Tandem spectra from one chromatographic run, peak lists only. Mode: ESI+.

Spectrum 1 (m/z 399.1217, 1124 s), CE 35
medium (15-50%)	160.1386
tall (above 50% of base peak)	237.0288

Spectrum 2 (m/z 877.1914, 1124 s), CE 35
short (below 15%)	249.2663, 277.1871, 437.1851, 489.7878, 508.2481, 530.4761, 607.3903, 629.4224, 660.4559, 730.0002, 768.5123, 828.5519
medium (15-50%)	325.0879, 369.3460, 500.2988, 543.3866, 634.9648, 650.2610, 714.5667, 777.4602, 779.6305, 850.3599, 858.2437
tall (above 50% of base peak)	531.3907, 691.9051

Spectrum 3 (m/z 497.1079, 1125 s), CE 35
short (below 15%)	160.1087, 185.9328, 228.9176, 255.8552, 257.0171, 283.2116, 293.1447, 347.9693, 350.2080, 374.8208, 397.3667, 399.7182, 400.3763, 436.1904, 466.4210, 487.9511
medium (15-50%)	480.1396
tall (above 50% of base peak)	479.0939

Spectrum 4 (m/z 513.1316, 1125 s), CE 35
short (below 15%)	156.9173, 456.2104
medium (15-50%)	217.0594, 397.4777, 421.4435, 426.3328, 450.4610, 481.2593, 484.8463
tall (above 50% of base peak)	238.0781, 495.4099

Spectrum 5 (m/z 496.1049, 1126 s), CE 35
short (below 15%)	174.9379, 271.1052, 287.1725, 332.8524, 334.1549, 351.1777, 373.8208, 397.7120, 439.3113, 464.8278, 474.1066, 487.1225
medium (15-50%)	375.1087, 398.6671, 415.1917, 477.6800
tall (above 50% of base peak)	478.9536

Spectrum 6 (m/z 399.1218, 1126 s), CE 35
short (below 15%)	279.1636
tall (above 50% of base peak)	237.0739

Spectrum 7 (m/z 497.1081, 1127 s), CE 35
short (below 15%)	227.2758, 284.9118, 291.1239, 311.3181, 331.3939, 335.3291, 340.9842, 350.2153, 367.3212, 368.0854, 375.0762, 377.3967, 398.9467, 432.1957, 438.4567, 439.8589, 440.5360, 441.4761, 447.9467, 451.0493, 464.8248, 466.9494, 478.1892, 482.8222, 488.9417
medium (15-50%)	399.9614
tall (above 50% of base peak)	479.0311, 479.8384

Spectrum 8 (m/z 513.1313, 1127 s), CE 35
short (below 15%)	223.2344, 386.2543, 470.0312
medium (15-50%)	398.4548, 435.2523, 495.1800
tall (above 50% of base peak)	351.1857, 432.2817, 450.8728, 504.4671

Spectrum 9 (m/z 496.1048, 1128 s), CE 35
short (below 15%)	270.3380, 283.1626, 311.2093, 349.2535, 365.1338, 416.4184, 430.4826, 436.2373, 443.3503, 477.1791
medium (15-50%)	272.9132, 375.0260, 398.9457, 478.1730
tall (above 50% of base peak)	479.0620

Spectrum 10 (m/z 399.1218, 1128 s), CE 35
short (below 15%)	279.0893
medium (15-50%)	160.1002
tall (above 50% of base peak)	237.1477

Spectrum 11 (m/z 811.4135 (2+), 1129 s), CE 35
short (below 15%)	666.1528, 680.9483, 722.3903, 723.1471, 727.7398, 793.1976, 794.1409, 801.6961, 994.4257, 1065.5050, 1066.4493, 1164.5974, 1165.6145, 1221.6086, 1222.6184
medium (15-50%)	680.1249, 737.5055, 788.2076
tall (above 50% of base peak)	736.6456

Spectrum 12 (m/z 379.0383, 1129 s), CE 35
medium (15-50%)	310.0349
tall (above 50% of base peak)	310.9910

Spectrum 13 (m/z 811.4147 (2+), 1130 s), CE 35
short (below 15%)	308.2498, 665.9283, 666.5388, 681.0049, 723.5182, 727.7320, 788.9119, 793.3220, 793.9848, 801.8448, 994.4957, 995.4400, 1065.5553, 1066.4484, 1067.5547, 1166.5175, 1221.5847, 1222.6367, 1223.5920
medium (15-50%)	722.6133, 788.1434, 1164.4795, 1165.5499
tall (above 50% of base peak)	680.0673, 736.3286, 737.0517

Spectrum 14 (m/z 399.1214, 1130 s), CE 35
short (below 15%)	279.1208, 381.1237
medium (15-50%)	160.1481
tall (above 50% of base peak)	237.1188

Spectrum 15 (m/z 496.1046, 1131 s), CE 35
short (below 15%)	166.9729, 177.0016, 290.0239, 308.2585, 367.2136, 435.1175, 449.9837, 451.3780, 452.1810, 468.0308, 477.2942
medium (15-50%)	283.3213, 333.2086, 350.9381, 414.8641, 425.3841, 442.2749, 463.8499, 471.4132
tall (above 50% of base peak)	375.0518, 478.2050, 479.2693

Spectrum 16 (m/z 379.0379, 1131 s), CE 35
medium (15-50%)	309.9606
tall (above 50% of base peak)	310.9711

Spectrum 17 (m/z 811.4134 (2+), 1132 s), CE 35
short (below 15%)	666.0771, 681.1059, 722.3125, 723.2158, 727.6089, 728.5092, 788.9752, 793.1429, 793.8705, 802.2263, 994.4863, 1065.5291, 1066.4849, 1164.5089, 1165.5529, 1221.5979, 1222.5623
medium (15-50%)	737.4507, 788.0875
tall (above 50% of base peak)	680.1248, 736.6244

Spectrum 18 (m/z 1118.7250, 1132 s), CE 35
medium (15-50%)	854.2241
tall (above 50% of base peak)	774.2741, 950.5375

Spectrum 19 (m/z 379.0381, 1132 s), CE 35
medium (15-50%)	309.9898
tall (above 50% of base peak)	310.9815

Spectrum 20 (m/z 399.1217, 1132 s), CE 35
short (below 15%)	279.1266, 355.1547, 367.0517, 381.1195
medium (15-50%)	160.1151
tall (above 50% of base peak)	237.0462

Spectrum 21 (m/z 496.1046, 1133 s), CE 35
short (below 15%)	202.1640, 213.2083, 228.0380, 250.9844, 258.1781, 271.1976, 315.1185, 323.2098, 330.1827, 339.9894, 357.3367, 367.0876, 368.2867, 372.7972, 375.0425, 397.2594, 407.0606, 408.2961, 423.3036, 424.4606, 442.2815, 447.9203, 453.0771, 459.9425, 461.3286, 476.9824, 479.4777
medium (15-50%)	333.9273, 398.9594, 464.5442
tall (above 50% of base peak)	478.8694

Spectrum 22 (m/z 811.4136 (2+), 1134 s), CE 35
short (below 15%)	666.1393, 681.0112, 722.6221, 727.6945, 737.5216, 787.8983, 788.5484, 793.1602, 794.0888, 801.6893, 994.5342, 1065.5386, 1066.4845, 1164.5237, 1165.5815, 1166.5559, 1221.5388, 1222.6130
medium (15-50%)	680.1335
tall (above 50% of base peak)	736.6248

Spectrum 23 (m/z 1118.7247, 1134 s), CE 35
tall (above 50% of base peak)	905.3143

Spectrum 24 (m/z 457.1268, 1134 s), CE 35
short (below 15%)	277.0214, 319.1761, 337.1287, 373.1427, 421.0952
medium (15-50%)	361.0976, 403.2237
tall (above 50% of base peak)	295.0361, 439.0091

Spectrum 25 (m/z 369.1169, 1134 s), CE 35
short (below 15%)	145.1445, 175.0048, 291.1735
medium (15-50%)	351.0291
tall (above 50% of base peak)	177.0904, 207.1516

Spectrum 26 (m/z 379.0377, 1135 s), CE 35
medium (15-50%)	310.0916
tall (above 50% of base peak)	310.9747

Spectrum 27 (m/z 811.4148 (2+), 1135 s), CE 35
short (below 15%)	308.2704, 728.3980, 737.9742, 793.6501, 801.7830, 994.3603, 995.2454, 1065.5859, 1066.5525, 1166.5737, 1221.6855, 1222.6321
medium (15-50%)	666.2043, 681.0142, 722.7608, 736.3493, 788.3912, 1164.6069, 1165.5374
tall (above 50% of base peak)	680.1548, 737.0355

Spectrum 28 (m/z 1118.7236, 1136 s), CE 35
short (below 15%)	549.5179
medium (15-50%)	746.7177, 756.2438, 948.7217, 987.3710, 1100.6423
tall (above 50% of base peak)	1058.4565

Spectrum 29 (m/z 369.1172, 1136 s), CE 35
short (below 15%)	175.0151, 177.0827
medium (15-50%)	351.0700
tall (above 50% of base peak)	207.1152

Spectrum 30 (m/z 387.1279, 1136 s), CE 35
tall (above 50% of base peak)	369.0578

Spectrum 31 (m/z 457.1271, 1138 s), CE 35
short (below 15%)	277.1529, 319.0408, 337.0661, 361.1607, 373.0888, 420.9931
medium (15-50%)	402.9921
tall (above 50% of base peak)	295.1619, 438.9391

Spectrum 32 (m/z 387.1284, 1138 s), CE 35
tall (above 50% of base peak)	369.0056

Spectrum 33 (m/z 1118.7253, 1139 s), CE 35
medium (15-50%)	614.4425
tall (above 50% of base peak)	856.6061

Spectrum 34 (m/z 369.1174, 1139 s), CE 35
short (below 15%)	175.1230, 177.1066
medium (15-50%)	351.0666
tall (above 50% of base peak)	207.1124

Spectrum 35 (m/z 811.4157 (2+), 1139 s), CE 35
short (below 15%)	308.1774, 666.9980, 681.0043, 723.3823, 727.8340, 728.5884, 788.9734, 793.2139, 793.8643, 801.7357, 994.5296, 995.6288, 1065.5432, 1066.4978, 1166.5916, 1221.5656, 1222.5906
medium (15-50%)	666.1018, 722.6468, 788.1599, 1164.5186, 1165.5656
tall (above 50% of base peak)	680.0859, 736.3561, 736.9827

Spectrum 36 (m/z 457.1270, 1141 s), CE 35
short (below 15%)	277.1534, 337.1192, 361.1693, 373.1341, 385.1544, 411.1964, 421.1937, 439.6686
medium (15-50%)	403.0822
tall (above 50% of base peak)	295.1660, 438.9247

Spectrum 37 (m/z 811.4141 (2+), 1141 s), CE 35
short (below 15%)	308.2373, 665.8705, 666.5447, 722.3934, 723.1232, 727.8423, 728.5263, 738.0296, 789.0195, 793.5438, 801.7465, 994.4152, 995.5581, 1065.5568, 1066.5420, 1166.5037, 1221.5867, 1222.5157
medium (15-50%)	680.9714, 788.2262, 1164.5599, 1165.5648
tall (above 50% of base peak)	680.1182, 736.3013, 737.0296

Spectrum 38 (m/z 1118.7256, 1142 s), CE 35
tall (above 50% of base peak)	725.2333, 846.3346, 1101.7383, 1104.1145

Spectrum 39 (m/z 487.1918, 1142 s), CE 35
short (below 15%)	262.0795, 469.8800
tall (above 50% of base peak)	308.0681

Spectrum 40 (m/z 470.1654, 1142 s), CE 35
short (below 15%)	156.0474, 244.1602, 261.9410, 278.7543, 295.3657, 350.2503, 357.2331, 360.7120, 370.2725, 377.3009, 390.1240, 415.7492, 420.3547, 424.1420, 441.5129, 453.1225
medium (15-50%)	162.0628, 451.9911
tall (above 50% of base peak)	308.1478, 323.9208

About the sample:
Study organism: Brassica oleracea var. capitata
Acquired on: LTQ-FT (Thermo Fisher Scientific)
Run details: organism: Brassica oleracea var. capitata; tissue: leaf; cultivar: Satsukiou
Dataset: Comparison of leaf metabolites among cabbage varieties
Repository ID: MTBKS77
